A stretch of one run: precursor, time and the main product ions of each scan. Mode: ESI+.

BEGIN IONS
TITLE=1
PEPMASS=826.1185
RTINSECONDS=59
188.0729 249
189.0742 50
205.0963 86
621.9547 35
622.0279 999
623.0350 102
END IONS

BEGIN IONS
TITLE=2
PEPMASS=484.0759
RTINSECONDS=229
185.0421 348
303.0484 439
324.0237 999
325.0340 964
326.0379 154
340.9984 117
359.0140 136
377.0158 705
378.0228 112
395.0275 701
END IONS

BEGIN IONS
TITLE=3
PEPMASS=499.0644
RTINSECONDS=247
85.0303 34
337.0117 999
338.0158 151
339.0086 231
340.0115 49
END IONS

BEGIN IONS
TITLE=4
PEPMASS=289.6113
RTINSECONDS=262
122.0611 78
123.0449 246
133.0293 153
134.0603 68
135.0421 66
136.0510 145
137.0588 94
150.0556 427
151.0633 999
152.0690 179
192.0647 209
193.0713 166
255.0642 62
268.0719 80
END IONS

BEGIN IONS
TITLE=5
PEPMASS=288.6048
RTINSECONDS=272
107.0494 54
122.0585 66
123.0426 124
133.0276 47
134.0347 59
134.0618 88
136.0409 79
150.0563 97
151.0628 999
152.0687 87
192.0683 145
193.0741 129
194.0776 67
255.0638 45
END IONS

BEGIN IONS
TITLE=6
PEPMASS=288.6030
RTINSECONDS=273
123.0458 108
133.0287 52
133.0509 44
134.0621 31
135.0421 48
136.0396 85
150.0552 217
151.0626 999
152.0676 132
153.0685 33
192.0656 106
193.0730 144
268.0653 30
287.0566 55
END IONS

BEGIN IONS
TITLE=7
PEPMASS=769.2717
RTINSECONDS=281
150.0556 288
151.0390 189
192.0661 999
193.0731 534
194.0801 157
206.0826 432
312.0869 260
325.0947 189
326.1024 242
343.1290 208
383.1247 319
384.1309 152
385.1399 468
517.1592 125
END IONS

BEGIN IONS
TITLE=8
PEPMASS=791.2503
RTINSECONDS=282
214.0481 567
215.0515 75
216.0646 114
348.0855 66
405.1078 52
407.1238 216
408.1194 109
409.1294 72
597.1737 51
598.1781 345
599.1788 71
791.2531 999
END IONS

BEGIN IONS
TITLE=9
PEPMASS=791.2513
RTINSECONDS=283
192.0663 37
193.0702 32
214.0481 441
215.0506 79
216.0632 150
405.1058 89
407.1241 205
408.1275 79
409.1403 48
598.1778 228
599.1887 86
791.2523 999
END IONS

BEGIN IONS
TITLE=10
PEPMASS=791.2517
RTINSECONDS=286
150.0588 34
192.0673 32
214.0487 389
215.0513 46
216.0641 93
256.1647 57
348.0850 50
405.1104 78
407.1215 166
408.1239 56
598.1832 170
599.1830 99
600.1967 39
791.2534 999
END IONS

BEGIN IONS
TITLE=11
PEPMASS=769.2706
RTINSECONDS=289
150.0556 356
151.0399 140
151.0623 149
192.0661 999
193.0735 516
194.0795 164
206.0816 138
312.0865 130
325.0942 164
326.1022 243
328.1180 155
383.1245 359
384.1302 162
385.1381 163
END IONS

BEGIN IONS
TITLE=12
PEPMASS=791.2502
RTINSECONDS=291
192.0671 55
214.0479 999
215.0489 72
216.0605 88
405.1061 186
406.1164 77
407.1225 265
408.1275 115
597.1624 72
598.1781 518
599.1855 270
600.1752 62
789.2383 868
791.2480 912
END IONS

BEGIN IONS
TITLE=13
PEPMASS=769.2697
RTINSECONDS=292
150.0554 465
151.0408 135
151.0602 119
192.0663 999
193.0725 439
312.0883 163
324.0877 123
325.0933 131
326.1033 181
328.1176 86
343.1285 83
383.1260 223
384.1313 132
385.1393 115
END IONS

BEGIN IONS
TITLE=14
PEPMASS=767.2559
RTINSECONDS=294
150.0558 559
151.0399 104
151.0619 127
192.0661 999
193.0734 404
194.0803 69
204.0673 64
312.0857 82
324.0876 156
325.0937 115
326.1026 148
383.1256 187
384.1305 100
385.1396 102
END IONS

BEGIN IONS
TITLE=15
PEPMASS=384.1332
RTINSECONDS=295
122.0608 78
123.0457 248
133.0335 67
150.0553 635
151.0360 95
151.0626 999
152.0684 160
192.0668 190
193.0732 353
268.0712 93
269.0803 79
312.0886 108
324.0882 79
325.0947 56
END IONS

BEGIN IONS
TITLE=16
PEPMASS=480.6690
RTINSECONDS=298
123.0456 125
150.0550 389
151.0627 999
152.0453 132
152.0698 400
192.0662 500
193.0735 956
194.0788 150
268.0723 133
284.0920 127
325.0958 159
327.1089 122
328.1183 117
383.1235 166
END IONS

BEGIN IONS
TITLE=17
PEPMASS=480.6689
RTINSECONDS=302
123.0438 120
135.0472 73
150.0552 403
151.0629 999
152.0697 334
192.0665 426
193.0742 619
194.0778 88
268.0745 127
269.0810 97
325.0960 102
326.0998 83
328.1176 75
383.1227 85
END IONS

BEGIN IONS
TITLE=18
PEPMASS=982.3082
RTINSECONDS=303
193.0749 43
214.0488 254
215.0539 41
229.1550 56
407.1227 152
596.1649 206
597.1638 76
598.1784 272
599.1863 114
787.2279 41
789.2398 164
790.2368 111
980.2962 183
982.3094 999
END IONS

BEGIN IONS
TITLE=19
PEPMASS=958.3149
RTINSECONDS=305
150.0558 190
151.0617 104
192.0661 999
193.0731 466
194.0786 111
324.0883 182
325.0939 156
326.1035 163
383.1257 451
384.1307 216
385.1396 184
517.1606 101
574.1822 144
576.1981 243
END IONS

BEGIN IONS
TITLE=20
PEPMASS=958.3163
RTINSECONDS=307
150.0556 257
192.0660 999
193.0732 418
194.0784 108
312.0899 106
324.0894 209
325.0960 158
326.1022 134
383.1240 344
384.1302 196
385.1387 175
574.1848 166
576.1974 244
769.2683 105
END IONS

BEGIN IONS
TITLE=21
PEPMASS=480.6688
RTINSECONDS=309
123.0461 222
133.0297 118
150.0542 999
151.0402 263
151.0646 986
152.0703 444
192.0652 549
193.0737 890
194.0837 123
204.0616 106
268.0752 103
312.0886 189
324.0852 178
325.0945 208
END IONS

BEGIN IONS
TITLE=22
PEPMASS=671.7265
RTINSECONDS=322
150.0562 648
151.0396 185
151.0614 404
152.0709 327
192.0666 999
193.0741 846
194.0804 183
312.0845 134
325.0932 240
326.1037 175
327.1077 102
328.1190 113
383.1240 286
384.1301 114
END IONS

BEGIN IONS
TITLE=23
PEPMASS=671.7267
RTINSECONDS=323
150.0559 664
151.0401 193
151.0632 507
152.0705 295
192.0667 999
193.0735 880
194.0795 376
204.0678 153
312.0854 173
325.0935 254
326.1012 206
383.1241 320
384.1320 115
415.1522 111
END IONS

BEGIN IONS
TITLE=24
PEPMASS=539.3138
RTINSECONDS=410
104.1076 315
146.9822 178
184.0737 36
337.2745 174
338.2820 45
473.2015 39
483.2482 999
484.2531 161
502.3295 51
END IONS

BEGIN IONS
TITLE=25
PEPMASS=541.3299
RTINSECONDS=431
104.1079 285
146.9818 152
339.2909 173
475.2130 35
485.2641 999
486.2687 155
504.3471 77
541.3303 37
END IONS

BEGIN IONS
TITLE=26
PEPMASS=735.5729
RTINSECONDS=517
184.0737 898
185.0766 134
379.2826 999
380.2866 262
381.2911 42
599.5030 144
732.5493 37
END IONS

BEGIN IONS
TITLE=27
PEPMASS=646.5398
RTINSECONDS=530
208.2068 397
209.2121 89
236.2388 147
296.3003 55
297.2977 42
308.2949 52
320.2944 63
336.3292 188
502.4986 786
503.5031 333
504.5045 58
520.5117 999
521.5131 374
522.5205 51
END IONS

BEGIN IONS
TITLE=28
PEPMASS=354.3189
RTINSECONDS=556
125.0000 208
184.0735 999
185.0776 65
186.0792 35
206.1932 43
208.2072 187
209.2112 46
234.2244 71
236.2381 378
237.2394 73
END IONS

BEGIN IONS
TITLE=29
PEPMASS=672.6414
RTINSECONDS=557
320.2973 243
321.2980 38
322.3115 298
323.3093 60
408.4066 38
530.5296 97
548.5372 104
549.5453 75
670.4590 176
670.9559 109
672.6396 999
END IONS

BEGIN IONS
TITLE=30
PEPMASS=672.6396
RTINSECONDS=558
184.0758 125
236.2370 92
320.2990 282
321.3005 79
322.3126 250
323.3107 45
530.5292 87
531.5446 51
548.5352 126
575.4943 38
670.4539 54
670.9465 95
672.6411 999
END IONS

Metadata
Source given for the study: food metagenome
Instrument: maXis
Method: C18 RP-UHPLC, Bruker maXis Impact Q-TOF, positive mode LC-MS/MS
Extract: ethanol
Material: food and beverage
Data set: Global Foodomics dataset 3500
MassIVE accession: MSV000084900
